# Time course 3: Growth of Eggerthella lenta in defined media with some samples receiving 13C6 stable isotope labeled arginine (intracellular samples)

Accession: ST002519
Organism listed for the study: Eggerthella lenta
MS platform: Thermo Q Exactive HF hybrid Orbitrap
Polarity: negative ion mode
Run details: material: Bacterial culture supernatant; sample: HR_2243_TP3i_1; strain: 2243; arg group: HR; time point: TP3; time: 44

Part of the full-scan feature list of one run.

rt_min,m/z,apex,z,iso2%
4.21,182.8250,1.4e5,-,-
4.21,150.0787,1.2e5,-,-
4.21,106.0695,1.1e5,-,-
4.21,349.7142,9.9e4,-,-
4.21,411.1149,9.7e4,-,-
4.21,409.1171,7.4e4,-,-
4.21,405.7308,6.6e4,-,-
4.21,309.8007,6.0e4,-,-
4.21,207.8470,5.0e4,-,-
4.21,78.9318,4.2e4,-,-
4.21,232.0030,2.9e4,-,-
4.21,182.8573,2.8e4,-,-
4.21,358.6748,2.7e4,-,-
4.21,230.0049,2.4e4,-,-
4.21,203.9030,2.2e4,-,-
4.21,198.7990,2.2e4,-,-
4.21,423.7358,2.1e4,-,-
4.21,253.7373,1.9e4,-,-
4.21,199.8161,1.7e4,-,-
4.21,267.7400,1.7e4,-,-
4.21,266.8528,1.5e4,-,-
4.22,290.6953,3.7e4,2,-
4.22,348.7168,3.5e4,-,-
4.22,300.6833,2.6e4,-,-
4.22,344.7216,2.0e4,-,-
4.22,349.7917,1.9e4,-,-
4.22,354.6789,1.4e4,-,-
4.23,243.7655,3.1e4,-,-
4.23,180.8423,2.4e4,-,-
4.23,277.1844,2.3e4,-,-
4.23,301.7886,2.1e4,-,-
4.23,296.5953,1.6e4,-,-
4.23,216.8982,1.6e4,-,-
4.23,306.6893,1.5e4,-,-
4.25,341.6844,1.7e5,-,-
4.25,295.7367,1.5e5,-,-
4.25,339.6864,1.5e5,-,-
4.25,126.9224,1.5e5,-,-
4.25,124.9244,1.3e5,-,-
4.25,184.8230,7.9e4,-,-
4.25,307.7635,6.0e4,-,-
4.25,262.7660,6.0e4,-,-
4.25,177.8696,4.8e4,-,-
4.25,301.6834,4.7e4,-,-
4.25,303.7862,4.4e4,-,-
4.25,146.9063,3.8e4,-,-
4.25,112.9636,3.7e4,-,-
4.25,205.9010,3.7e4,-,-
4.25,175.8717,3.4e4,-,-
4.25,178.8442,3.3e4,-,-
4.25,179.8675,3.3e4,-,-
4.25,315.6851,2.4e4,-,-
4.25,207.8989,2.3e4,-,-
4.25,212.0197,2.2e4,-,-
4.25,269.7377,2.2e4,-,-
4.25,325.6645,2.1e4,-,-
4.25,385.6757,2.0e4,-,-
4.25,412.1182,1.9e4,-,-
4.25,305.7842,1.9e4,-,-
4.25,296.5899,1.8e4,-,-
4.25,166.8438,1.7e4,-,-
4.25,435.7115,1.6e4,-,-
4.25,360.6728,1.6e4,-,-
4.25,93.4024,1.6e4,-,-
4.25,73.6739,1.4e4,-,-
4.26,226.8472,1.3e5,-,-
4.26,305.7655,1.3e5,-,-
4.26,260.7679,1.3e5,-,-
4.26,355.7483,1.2e5,-,-
4.26,224.8493,1.2e5,-,-
4.26,267.8505,1.2e5,-,-
4.26,265.8523,1.2e5,-,-
4.26,289.7030,1.1e5,-,-
4.26,270.9462,1.1e5,-,-
4.26,297.7345,1.1e5,-,-
4.26,272.9442,1.1e5,-,-
4.26,261.8160,8.7e4,-,-
4.26,335.6507,8.6e4,-,-
4.26,353.7505,8.3e4,-,-
4.26,293.7391,8.0e4,-,-
4.26,357.7461,7.8e4,-,-
4.26,337.6889,7.3e4,-,-
4.26,180.8271,7.1e4,-,-
4.26,158.8451,6.0e4,-,-
4.26,258.7699,5.9e4,-,-
4.26,433.7137,5.4e4,-,-
4.26,343.6825,5.3e4,-,-
4.26,431.7158,4.8e4,-,-
4.26,356.6768,4.7e4,-,-
4.26,269.8471,4.4e4,-,-
4.26,180.8594,4.2e4,-,-
4.26,112.9890,4.0e4,-,-
4.26,231.7651,4.0e4,-,-
4.26,309.7425,3.8e4,-,-
4.26,403.7331,3.6e4,-,-
4.26,305.6794,3.6e4,-,-
4.26,351.7897,3.6e4,-,-
4.26,148.9043,3.1e4,-,-
4.26,263.8132,3.0e4,-,-
4.26,313.6875,2.9e4,-,-
4.26,100.9610,2.8e4,-,-
4.26,307.7450,2.7e4,-,-
4.26,281.7551,2.7e4,-,-
4.26,218.8962,2.7e4,-,-
4.26,299.7319,2.6e4,-,-
4.26,319.8286,2.1e4,-,-
4.26,310.7506,1.9e4,-,-
4.26,170.9293,1.9e4,-,-
4.26,73.6727,1.9e4,-,-
4.26,330.7536,1.9e4,-,-
4.26,74.1722,1.9e4,-,-
4.26,311.7405,1.8e4,-,-
4.26,223.8606,1.8e4,-,-
4.26,93.9018,1.8e4,-,-
4.26,221.8626,1.7e4,-,-
4.26,215.7704,1.7e4,-,-
4.26,168.9314,1.7e4,-,-
4.26,69.4401,1.6e4,-,-
4.26,229.7672,1.6e4,-,-
4.26,435.6736,1.5e4,-,-
4.26,372.7783,1.5e4,-,-
4.26,544.9608,1.5e4,-,-
4.26,74.1734,1.4e4,-,-
4.27,254.7341,1.3e5,-,-
4.27,226.7612,9.2e4,-,-
4.27,271.8451,3.6e4,-,-
4.27,407.7286,3.4e4,-,-
4.27,385.7687,2.2e4,-,-
4.27,146.9713,1.9e4,-,-
4.27,353.7874,1.6e4,-,-
4.27,186.1137,1.5e4,-,-
4.27,300.7719,1.5e4,-,-
4.28,311.7984,6.3e4,-,-
4.28,91.0195,5.6e4,-,-
4.28,273.7649,5.6e4,-,-
4.28,387.7665,5.1e4,-,-
4.28,265.7928,3.4e4,-,-
4.28,312.7270,3.2e4,-,-
4.28,328.7556,3.1e4,-,-
4.28,307.8399,3.1e4,-,-
4.28,246.7459,2.9e4,-,-
4.28,253.7843,2.7e4,-,-
4.28,385.7865,2.5e4,-,-
4.28,321.8273,2.4e4,-,-
4.28,314.7246,2.4e4,-,-
4.28,475.1212,2.0e4,-,-
4.28,372.7383,1.8e4,-,-
4.28,371.8099,1.7e4,-,-
4.28,168.8416,1.7e4,-,-
4.28,410.1205,1.6e4,-,-
4.28,173.0091,1.5e4,-,-
4.30,220.7670,2.1e5,-,-
4.30,241.8395,6.6e4,-,-
4.30,243.8374,5.3e4,-,-
4.30,262.8274,3.2e4,-,-
4.30,214.8346,2.4e4,-,-
4.30,311.8250,2.2e4,-,-
4.30,237.9305,1.9e4,-,-
4.30,282.8081,1.6e4,-,-
4.30,218.8155,1.6e4,-,-
4.30,143.9125,1.4e4,-,-
4.31,229.8153,5.8e4,-,-
4.31,216.8182,5.2e4,-,-
4.31,90.9886,4.8e4,-,-
4.31,305.0128,3.6e4,-,-
4.31,112.9646,3.1e4,-,-
4.31,61.9798,2.8e4,-,-
4.31,212.8366,2.3e4,-,-
4.31,309.8272,2.2e4,-,-
4.31,268.7773,2.0e4,-,-
4.31,194.0824,1.8e4,-,-
4.31,326.7911,1.4e4,-,-
4.32,187.8153,4.3e4,-,-
4.33,255.8224,9.5e4,-,-
4.33,392.1867,3.7e4,1,-
4.33,256.8344,3.3e4,-,-
4.33,185.8174,2.9e4,-,-
4.33,257.8321,2.3e4,-,-
4.33,165.0192,1.7e4,-,-
4.33,199.8052,1.6e4,-,-
4.34,257.8195,9.6e4,-,-
4.34,197.8081,3.5e4,-,-
4.34,195.8110,3.2e4,-,-
4.37,254.0157,9.0e4,-,-
4.37,190.9385,1.4e4,-,-
4.39,447.1350,4.9e4,-,-
4.39,263.8897,1.8e4,-,-
4.41,176.8174,1.8e5,-,-
4.41,180.8131,1.4e5,-,-
4.41,112.9887,4.9e4,-,-
4.41,182.8106,2.7e4,-,-
4.41,249.9224,1.8e4,-,-
4.41,112.9809,1.5e4,-,-
4.42,191.9285,2.5e4,-,-
4.42,354.0318,1.5e4,-,-
4.47,212.1293,1.7e4,-,-
4.48,113.0086,3.4e4,-,-
4.48,202.9289,3.2e4,-,-
4.48,190.8821,2.3e4,-,-
4.48,207.8370,1.7e4,-,-
